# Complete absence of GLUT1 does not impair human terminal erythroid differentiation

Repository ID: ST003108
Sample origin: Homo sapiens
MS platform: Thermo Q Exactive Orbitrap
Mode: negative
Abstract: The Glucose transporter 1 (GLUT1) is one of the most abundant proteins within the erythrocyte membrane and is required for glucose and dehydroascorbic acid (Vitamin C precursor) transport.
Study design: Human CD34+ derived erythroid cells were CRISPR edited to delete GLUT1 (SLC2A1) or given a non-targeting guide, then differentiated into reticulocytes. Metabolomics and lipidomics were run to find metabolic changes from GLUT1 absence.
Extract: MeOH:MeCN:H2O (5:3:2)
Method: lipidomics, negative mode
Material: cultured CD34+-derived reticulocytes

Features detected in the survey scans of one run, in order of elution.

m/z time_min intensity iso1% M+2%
221.0815 1.42 1.4e4 - -
1159.1673 1.42 1.2e4 - -
227.9895 1.42 1.0e4 - -
243.1349 1.42 9.4e3 - -
846.4222 1.43 4.5e4 44 -
461.1819 1.43 1.4e4 - -
205.0863 1.43 8.8e3 - -
317.1791 1.44 4.0e4 - -
445.1867 1.44 3.7e4 - -
346.9747 1.44 2.7e4 - -
409.2230 1.44 2.0e4 - -
168.9884 1.44 1.6e4 - -
253.1809 1.44 1.4e4 - -
275.1513 1.44 9.9e3 - -
349.2021 1.44 1.1e5 23 -
202.9868 1.44 2.1e4 - -
143.9903 1.44 2.1e4 - -
248.5815 1.44 2.0e4 - -
200.1286 1.44 1.3e4 - -
249.1859 1.44 1.2e4 - -
314.0782 1.44 1.0e4 - -
221.1542 1.45 1.0e5 14 -
495.2716 1.45 3.3e4 - -
447.2154 1.45 2.0e4 - -
229.1441 1.45 1.7e4 - -
297.1245 1.45 1.3e4 - -
198.0879 1.45 1.1e4 - -
810.5288 1.46 1.1e4 - -
167.1180 1.46 9.3e3 - -
286.1662 1.46 2.0e4 - -
219.9771 1.46 1.8e4 - -
453.1686 1.46 1.8e4 - -
288.1818 1.46 1.5e4 - -
378.2415 1.46 1.5e4 - -
250.1562 1.46 1.4e4 - -
257.1397 1.46 1.0e4 - -
253.1444 1.46 9.8e3 - -
273.1351 1.46 9.0e3 - -
312.2263 1.47 1.6e4 - -
323.1865 1.47 1.5e4 - -
876.1457 1.47 1.1e4 - -
211.0973 1.47 1.1e4 - -
190.8585 1.48 1.7e4 - -
167.0897 1.48 1.3e4 - -
139.0752 1.48 1.0e4 - -
280.0612 1.48 6.6e4 - -
190.9852 1.48 3.4e4 - -
1025.1621 1.49 4.3e4 - -
177.9673 1.49 2.2e4 - -
174.9537 1.49 2.2e4 - -
131.0702 1.49 2.0e4 - -
204.0258 1.49 2.0e4 - -
215.1647 1.49 1.9e4 - -
138.0185 1.49 1.9e4 - -
209.1178 1.49 1.4e4 - -
145.0971 1.49 1.2e4 - -
132.9222 1.49 1.1e4 - -
232.1831 1.51 1.5e5 - -
397.1391 1.51 1.4e5 - -
175.1119 1.51 1.2e5 - -
335.1396 1.51 9.3e4 - -
311.0886 1.51 7.6e4 - -
221.1177 1.51 7.3e4 - -
369.1909 1.51 7.2e4 - -
161.9126 1.51 6.4e4 - -
378.1323 1.51 5.7e4 - -
743.1379 1.51 5.3e4 64 -
172.0970 1.51 4.9e4 - -
192.8553 1.51 4.9e4 - -
180.1021 1.51 4.9e4 - -
176.9594 1.51 4.5e4 - -
183.1382 1.51 4.3e4 - -
1027.1609 1.51 4.3e4 - -
203.0288 1.51 4.1e4 - -
345.1681 1.52 1.2e5 - -
218.0059 1.52 1.1e5 - -
161.0445 1.52 7.8e4 - -
191.1068 1.52 7.6e4 - -
220.1465 1.52 6.3e4 - -
194.9051 1.52 5.3e4 - -
216.1235 1.52 4.6e4 - -
219.1748 1.52 4.1e4 - -
236.9915 1.52 3.4e4 - -
1117.2094 1.52 3.3e4 - -
262.1560 1.52 3.2e4 - -
187.1332 1.52 2.9e4 - -
224.1406 1.52 2.5e4 - -
155.1066 1.52 2.4e4 - -
150.0008 1.52 2.4e4 - -
242.0049 1.52 2.4e4 - -
157.0608 1.52 2.2e4 - -
213.1125 1.52 2.0e4 - -
166.0395 1.52 1.5e4 - -
158.0893 1.52 1.5e4 - -
191.9831 1.54 1.2e5 - -
311.2230 1.54 8.1e4 - -
461.1812 1.54 4.8e4 - -
179.0705 1.54 2.9e4 - -
257.1757 1.54 2.8e4 - -
187.0091 1.54 2.2e4 - -
